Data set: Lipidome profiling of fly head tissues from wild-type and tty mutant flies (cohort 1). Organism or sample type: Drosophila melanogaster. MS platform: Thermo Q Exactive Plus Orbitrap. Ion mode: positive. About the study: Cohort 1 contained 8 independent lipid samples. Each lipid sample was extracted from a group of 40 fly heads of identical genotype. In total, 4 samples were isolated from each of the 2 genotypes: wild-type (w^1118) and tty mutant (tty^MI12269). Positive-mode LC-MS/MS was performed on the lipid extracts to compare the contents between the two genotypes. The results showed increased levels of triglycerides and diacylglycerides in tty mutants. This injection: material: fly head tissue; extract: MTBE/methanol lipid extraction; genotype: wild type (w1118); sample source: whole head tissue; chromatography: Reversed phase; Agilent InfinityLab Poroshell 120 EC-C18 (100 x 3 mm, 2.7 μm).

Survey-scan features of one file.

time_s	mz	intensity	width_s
789	520.494	1.8e5	5
790	574.491	3.1e5	13
790	737.641	2.0e5	11
790	783.263	1.0e5	5
791	794.062	1.6e5	3
791	538.519	1.4e5	5
791	781.871	1.1e5	7
791	765.546	1.9e5	13
791	643.516	1.7e5	6
791	530.478	1.5e5	6
791	520.485	1.4e5	10
792	516.426	5.2e5	11
792	792.565	4.9e5	7
792	430.389	2.4e5	9
792	691.538	2.1e5	4
792	769.054	1.9e5	4
792	801.611	1.8e5	15
792	692.542	1.5e5	3
792	682.561	4.7e5	9
792	815.628	3.1e5	12
792	674.531	2.9e5	6
792	573.476	2.0e5	4
792	368.264	1.3e5	7
792	762.649	1.2e5	8
792	731.922	1.0e5	6
793	796.584	4.6e5	11
793	573.461	2.5e5	7
793	556.530	2.6e5	8
793	703.538	2.4e5	8
793	507.402	2.3e5	7
793	773.578	1.9e5	6
793	492.478	1.5e5	7
793	449.330	1.3e5	4
794	673.528	4.2e5	11
794	510.488	3.4e5	8
794	722.512	2.5e5	12
794	769.537	1.6e5	12
794	819.657	1.3e5	5
795	704.512	4.6e5	9
795	599.474	2.2e5	4
